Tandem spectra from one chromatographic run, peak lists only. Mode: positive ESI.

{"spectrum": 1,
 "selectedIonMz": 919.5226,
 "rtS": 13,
 "peaks": [[162.8046,41],[173.8324,60],[283.3468,61],[302.9749,42],[329.1502,35],[370.7024,71],[392.4733,88],[404.1543,82],[416.8871,87],[437.8094,53],[545.7731,100],[666.8754,66],[748.6293,71],[892.1497,56],[892.2230,47]]}

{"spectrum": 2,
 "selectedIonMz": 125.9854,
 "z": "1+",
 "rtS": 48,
 "peaks": [[100.9580,100],[100.9795,13],[100.9962,12],[105.9614,48]]}

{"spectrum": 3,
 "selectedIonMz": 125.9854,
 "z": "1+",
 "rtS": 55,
 "peaks": [[102.9554,100]]}

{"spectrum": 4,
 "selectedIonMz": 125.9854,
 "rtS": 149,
 "peaks": [[107.0206,28],[110.3436,100],[113.0373,46]]}

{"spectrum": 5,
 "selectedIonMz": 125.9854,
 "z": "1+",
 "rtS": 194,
 "peaks": [[101.7994,6],[108.5601,6],[108.5872,7],[120.2744,4],[125.9814,100]]}

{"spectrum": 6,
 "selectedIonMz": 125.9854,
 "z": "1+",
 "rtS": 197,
 "peaks": [[100.9297,68],[100.9392,25],[100.9521,5],[111.0144,30],[111.0228,9],[111.9445,22],[119.0177,100],[119.0275,38],[119.0513,4]]}

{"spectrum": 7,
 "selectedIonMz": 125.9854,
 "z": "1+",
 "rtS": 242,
 "peaks": [[103.0560,100],[103.0710,16],[110.0357,40],[110.0499,7],[110.9897,32],[110.9988,10],[121.8958,5]]}

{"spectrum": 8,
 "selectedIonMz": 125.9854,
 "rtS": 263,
 "peaks": [[102.5185,8],[110.3225,100],[110.3346,21],[113.3714,31],[119.5786,16]]}

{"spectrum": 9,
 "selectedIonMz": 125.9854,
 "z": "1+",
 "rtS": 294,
 "peaks": [[103.0480,100],[112.0964,25],[112.1049,8],[121.0487,41],[121.0572,10]]}

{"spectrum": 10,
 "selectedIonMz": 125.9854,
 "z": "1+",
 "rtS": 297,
 "peaks": [[100.9565,55],[116.3287,100]]}

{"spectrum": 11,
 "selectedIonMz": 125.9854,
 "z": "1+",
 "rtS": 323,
 "peaks": [[104.9028,100],[104.9219,14],[106.6387,11],[106.9964,11]]}

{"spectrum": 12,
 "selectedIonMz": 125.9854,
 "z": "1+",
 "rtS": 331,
 "peaks": [[100.9292,6],[100.9578,100],[100.9679,28],[100.9785,6],[116.9825,28]]}

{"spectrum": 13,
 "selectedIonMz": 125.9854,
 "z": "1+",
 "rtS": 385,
 "peaks": [[100.9556,100],[100.9775,9],[100.9843,3],[111.0505,24],[117.0122,10]]}

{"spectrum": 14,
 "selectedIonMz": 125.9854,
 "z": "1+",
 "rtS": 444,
 "peaks": [[115.1236,100]]}

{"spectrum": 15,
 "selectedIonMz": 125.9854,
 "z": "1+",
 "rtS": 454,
 "peaks": [[103.7476,20],[104.3496,58],[114.4956,100],[114.5033,26]]}

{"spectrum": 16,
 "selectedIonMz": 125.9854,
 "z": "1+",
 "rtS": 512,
 "peaks": [[100.2534,17],[100.9562,100],[100.9762,8],[101.7043,8],[112.0981,40]]}

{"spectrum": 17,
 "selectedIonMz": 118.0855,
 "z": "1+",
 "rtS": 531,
 "peaks": [[100.1113,10],[100.1227,2],[100.1317,1],[102.0501,1],[103.0559,2],[104.0126,2],[104.0236,2],[118.0850,100]]}

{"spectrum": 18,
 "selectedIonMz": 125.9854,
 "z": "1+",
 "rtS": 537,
 "peaks": [[112.1002,100],[112.1220,14],[112.1449,5]]}

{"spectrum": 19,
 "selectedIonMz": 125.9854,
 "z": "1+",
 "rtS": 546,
 "peaks": [[100.9565,100],[102.9539,66],[102.9647,15],[102.9748,5],[104.0064,79],[104.0185,16],[104.0292,5],[112.0988,84],[112.1061,21],[112.1209,5]]}

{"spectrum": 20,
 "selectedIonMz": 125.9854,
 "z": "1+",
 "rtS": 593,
 "peaks": [[100.9536,62],[100.9635,12],[100.9796,3],[112.1002,100],[112.1110,22],[112.1223,6],[115.9789,10]]}

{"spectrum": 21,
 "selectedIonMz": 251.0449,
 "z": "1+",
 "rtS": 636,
 "peaks": [[107.0800,8],[115.9604,7],[117.9610,13],[135.1130,7],[151.0523,8],[152.0592,35],[153.0699,65],[154.0661,7],[154.0754,16],[157.0074,9],[164.9061,13],[166.9193,14],[172.9163,9],[175.0129,22],[177.0204,7],[212.9116,7],[215.0080,7],[215.0252,50],[233.0237,14],[233.0359,10],[234.0409,8],[251.0441,100]]}

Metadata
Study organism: Environmental
Instrument: Agilent 6545 LC/Q-TOF
Study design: Ex vivo communities derived from human microbiome samples were incubated with a range of drugs to study microbial drug metabolism. Runs cover drug incubations in several donor communities and in GAM medium with each drug.
Material: ex vivo human gut microbiome community
Treatment: nicardipine
Project: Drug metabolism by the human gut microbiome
